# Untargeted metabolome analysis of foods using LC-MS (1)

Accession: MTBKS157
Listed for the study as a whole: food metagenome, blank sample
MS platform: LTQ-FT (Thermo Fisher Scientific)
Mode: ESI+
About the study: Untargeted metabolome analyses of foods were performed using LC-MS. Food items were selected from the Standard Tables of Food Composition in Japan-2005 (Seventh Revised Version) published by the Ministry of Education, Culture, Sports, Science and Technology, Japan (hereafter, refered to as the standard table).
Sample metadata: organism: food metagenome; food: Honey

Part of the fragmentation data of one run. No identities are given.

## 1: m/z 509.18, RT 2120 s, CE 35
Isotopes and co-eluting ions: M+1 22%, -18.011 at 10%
285.1303 <6>
311.0935 <4>
329.1798 <25>
347.1317 <100>
350.2206 <12>
371.2398 <4>
389.2840 <7>
436.2464 <3>
455.0725 <3>
473.3388 <12>
490.2297 <12>
491.2831 <41>

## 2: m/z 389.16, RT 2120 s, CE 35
227.1142 <100>
299.1841 <10>
329.2805 <6>
345.3118 <3>
371.2654 <12>

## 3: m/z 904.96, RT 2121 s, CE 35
860.9601 <13>
863.8604 <15>
864.7280 <10>
868.1272 <16>
873.6934 <15>
874.3705 <10>
877.7609 <18>
879.3561 <32>
880.1768 <35>
881.8552 <81>
883.0677 <10>
884.4766 <72>
885.3369 <49>
886.8651 <56>
887.9500 <53>
889.6490 <100>
892.1906 <44>

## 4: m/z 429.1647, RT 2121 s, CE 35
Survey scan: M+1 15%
267.1244 <100>
411.3905 <7>

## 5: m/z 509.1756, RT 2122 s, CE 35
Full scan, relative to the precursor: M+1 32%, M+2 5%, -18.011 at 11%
285.2200 <8>
311.0543 <7>
329.1834 <34>
330.0876 <3>
347.1810 <100>
350.1194 <10>
362.3260 <5>
371.1404 <11>
389.1624 <6>
436.1700 <9>
447.2004 <3>
448.8215 <4>
473.1706 <9>
490.2311 <7>
491.3134 <50>

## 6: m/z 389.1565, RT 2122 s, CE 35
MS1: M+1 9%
227.1563 <100>
299.1899 <21>
329.3007 <9>
370.3302 <4>
371.1985 <15>
379.8855 <4>

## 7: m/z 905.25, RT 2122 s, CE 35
858.6141 <7>
860.0157 <9>
862.2043 <6>
866.4785 <9>
868.6996 <7>
871.1365 <13>
872.4007 <9>
874.1335 <15>
874.8942 <12>
877.1268 <16>
877.7742 <6>
879.1761 <24>
880.1704 <16>
882.0554 <39>
882.8621 <9>
884.5169 <32>
885.4444 <13>
887.2463 <46>
888.2312 <19>
889.6673 <100>
890.6616 <17>
892.2875 <43>

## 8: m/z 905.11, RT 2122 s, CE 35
856.4957 <6>
867.1379 <9>
869.1591 <6>
871.5516 <5>
872.4627 <4>
874.0227 <5>
875.3170 <8>
876.7783 <6>
877.7195 <7>
879.1441 <9>
880.2537 <10>
881.4140 <5>
882.0284 <6>
882.9618 <11>
884.4404 <9>
885.2922 <10>
887.0779 <36>
887.9225 <10>
889.6177 <100>
890.5455 <7>
891.5806 <9>
892.1937 <31>

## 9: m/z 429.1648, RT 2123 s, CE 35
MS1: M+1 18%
267.1172 <100>
411.2533 <5>

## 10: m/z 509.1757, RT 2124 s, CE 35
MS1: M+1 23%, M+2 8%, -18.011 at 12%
188.1930 <3>
285.1482 <11>
301.1395 <4>
303.2436 <6>
306.1587 <3>
311.1204 <6>
329.2153 <34>
347.2132 <100>
350.2051 <11>
389.2886 <8>
436.2681 <3>
463.1380 <4>
465.3577 <3>
472.7307 <5>
473.3764 <15>
490.4714 <14>
491.2807 <57>

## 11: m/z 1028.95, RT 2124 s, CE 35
965.6155 <8>
974.7269 <9>
978.3284 <16>
983.8726 <12>
986.6487 <11>
989.8505 <11>
992.8324 <20>
995.6207 <12>
996.7527 <7>
999.9011 <23>
1001.5902 <28>
1002.7695 <22>
1004.6464 <22>
1005.6921 <57>
1007.3757 <33>
1008.3521 <66>
1010.7073 <100>
1011.7761 <22>
1013.5251 <88>
1014.2246 <7>
1014.9259 <8>
1016.3246 <12>

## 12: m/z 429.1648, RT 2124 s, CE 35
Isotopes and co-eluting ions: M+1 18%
167.0041 <4>
169.0936 <4>
197.1084 <100>
198.0705 <9>
251.2420 <16>
267.1901 <23>
268.1309 <57>
269.1523 <18>
270.2998 <3>
340.7476 <4>
385.3324 <4>
395.2134 <8>
401.4284 <3>
403.2281 <3>
412.1247 <4>
413.2546 <95>
414.2821 <15>
421.9972 <3>

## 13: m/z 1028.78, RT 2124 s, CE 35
984.5720 <6>
986.2557 <5>
987.0062 <10>
987.7811 <5>
989.7451 <15>
992.6143 <16>
993.7417 <13>
995.5923 <5>
996.6697 <15>
998.5022 <19>
999.6512 <17>
1001.6382 <18>
1002.7190 <20>
1004.8682 <34>
1005.7327 <44>
1006.6481 <9>
1007.6869 <42>
1008.7279 <24>
1010.6312 <74>
1011.6813 <29>
1013.0714 <19>
1013.6932 <100>

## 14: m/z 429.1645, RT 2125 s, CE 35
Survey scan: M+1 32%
267.1488 <100>
411.1541 <6>

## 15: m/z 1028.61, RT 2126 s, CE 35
982.4341 <7>
987.3530 <7>
989.6852 <22>
992.3096 <21>
993.7615 <12>
995.6135 <17>
996.5254 <18>
998.5166 <11>
999.5281 <23>
1000.8029 <13>
1001.6558 <12>
1002.6257 <27>
1004.7822 <31>
1005.5691 <29>
1006.4409 <12>
1007.4856 <71>
1008.5254 <25>
1010.5813 <100>
1011.3597 <20>
1011.9725 <7>
1013.5608 <87>
1014.5173 <19>

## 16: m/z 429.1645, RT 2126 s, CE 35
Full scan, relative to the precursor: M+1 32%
197.0881 <100>
251.0555 <28>
267.2112 <4>
268.1018 <13>
269.2141 <15>
335.2334 <4>
395.3089 <6>
402.8802 <5>
413.2788 <80>
414.2968 <10>
422.3261 <3>

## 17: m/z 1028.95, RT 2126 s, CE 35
981.3218 <7>
982.5862 <6>
983.7155 <9>
984.6436 <6>
986.2334 <15>
989.7620 <15>
992.7131 <12>
994.7866 <8>
996.7417 <12>
998.8833 <22>
999.8933 <12>
1001.2505 <9>
1004.5173 <11>
1005.5938 <23>
1006.3912 <8>
1007.8876 <47>
1008.6389 <13>
1009.7085 <14>
1010.7966 <66>
1011.8463 <14>
1013.7212 <100>
1014.8457 <8>

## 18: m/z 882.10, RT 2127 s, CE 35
846.0231 <42>
848.8565 <11>
851.1910 <59>
852.1514 <21>
853.8309 <49>
855.5900 <29>
859.6412 <100>
861.5282 <96>
862.3898 <40>
863.9160 <78>
864.7690 <33>
866.5440 <76>
867.3094 <11>
868.9372 <94>
869.7184 <26>
872.1231 <18>

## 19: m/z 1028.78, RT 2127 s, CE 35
978.7805 <12>
980.5338 <17>
984.7002 <7>
989.8743 <12>
991.9739 <11>
992.7051 <18>
993.9045 <9>
995.4741 <15>
997.3541 <12>
998.8075 <13>
999.7244 <13>
1001.6772 <17>
1002.7968 <34>
1004.6445 <28>
1005.8042 <36>
1007.1357 <26>
1007.8726 <49>
1008.9070 <12>
1010.6484 <85>
1011.4104 <8>
1013.7229 <100>
1016.5259 <10>

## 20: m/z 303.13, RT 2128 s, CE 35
285.1512 <100>

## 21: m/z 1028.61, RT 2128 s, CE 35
974.6992 <87>
984.8284 <52>
990.6577 <34>
992.1211 <52>
999.4417 <48>
1002.9089 <32>
1004.0181 <35>
1006.5933 <36>
1007.5989 <100>
1009.6350 <78>
1010.8141 <51>
1011.6167 <21>
1012.9957 <22>
1013.7753 <82>
1015.2117 <44>

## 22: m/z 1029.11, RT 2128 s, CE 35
981.3203 <8>
983.3569 <8>
989.8740 <20>
992.6980 <23>
993.7317 <12>
995.3988 <12>
996.0804 <13>
997.1041 <8>
998.8071 <10>
999.7773 <14>
1001.6443 <14>
1002.6934 <36>
1004.7551 <23>
1005.3687 <12>
1006.0500 <31>
1007.7571 <39>
1008.6531 <27>
1009.4175 <10>
1010.7183 <72>
1011.7592 <30>
1013.7634 <100>
1014.9219 <7>

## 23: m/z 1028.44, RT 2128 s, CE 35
971.5359 <5>
974.4111 <5>
975.3914 <5>
987.2208 <13>
991.8145 <10>
992.6244 <11>
995.5186 <14>
996.3918 <6>
997.7971 <6>
998.6365 <7>
999.6434 <12>
1000.7791 <13>
1002.0620 <27>
1003.2495 <10>
1004.5482 <14>
1005.5044 <37>
1007.6691 <43>
1008.5271 <11>
1010.3763 <65>
1011.3765 <26>
1013.4653 <100>
1014.5674 <13>

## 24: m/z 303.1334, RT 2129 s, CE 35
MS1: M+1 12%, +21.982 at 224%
285.1683 <100>

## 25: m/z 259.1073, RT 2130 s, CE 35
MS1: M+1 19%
215.0956 <100>

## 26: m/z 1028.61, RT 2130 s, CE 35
978.7498 <12>
981.9736 <10>
983.5593 <8>
984.6122 <12>
986.5891 <7>
989.0782 <11>
989.7294 <25>
990.5049 <9>
992.4407 <25>
993.6794 <7>
996.7805 <25>
999.9530 <25>
1001.6315 <34>
1002.5181 <37>
1004.5594 <34>
1005.8097 <37>
1007.5942 <42>
1008.5325 <18>
1010.5309 <100>
1011.7922 <16>
1013.6257 <93>
1016.4590 <15>

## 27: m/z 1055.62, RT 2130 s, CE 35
1001.6655 <14>
1004.5563 <11>
1005.5879 <18>
1008.5214 <11>
1013.4460 <10>
1016.5955 <19>
1019.6294 <30>
1020.6488 <23>
1022.5679 <16>
1023.6029 <33>
1025.6189 <9>
1026.5442 <26>
1028.5745 <40>
1031.5341 <32>
1032.5424 <52>
1033.5706 <8>
1034.6019 <33>
1035.5847 <26>
1036.8492 <21>
1037.6021 <100>
1038.7186 <23>
1040.5647 <83>

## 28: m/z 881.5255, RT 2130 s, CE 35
834.8288 <8>
841.5146 <6>
843.2813 <9>
847.5919 <5>
848.7316 <14>
850.9023 <7>
853.4243 <10>
854.7219 <6>
855.7691 <9>
858.5537 <20>
859.5751 <43>
861.6812 <27>
862.3837 <22>
863.7873 <100>
864.6791 <97>
866.4202 <85>
867.4487 <30>
869.0063 <94>

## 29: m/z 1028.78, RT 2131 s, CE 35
987.8198 <5>
989.4877 <20>
991.1265 <7>
992.1609 <7>
992.8567 <23>
993.6660 <11>
995.5812 <12>
996.6133 <7>
998.6993 <29>
999.9374 <8>
1001.6672 <18>
1002.8208 <20>
1004.6067 <22>
1005.7246 <23>
1007.7682 <42>
1008.6709 <22>
1009.4609 <5>
1010.6945 <93>
1011.7163 <11>
1013.6287 <100>
1014.5204 <8>
1016.6396 <6>

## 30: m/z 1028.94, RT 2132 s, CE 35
971.8904 <7>
984.1042 <8>
986.6650 <17>
989.8403 <8>
992.6472 <28>
993.8120 <11>
995.4612 <13>
996.2759 <9>
996.9475 <14>
998.6628 <24>
999.8446 <15>
1001.6323 <20>
1002.6113 <33>
1004.5983 <7>
1005.8125 <43>
1007.2986 <15>
1008.1475 <62>
1009.1851 <13>
1010.6887 <72>
1011.6548 <28>
1013.7930 <100>
1014.8641 <9>
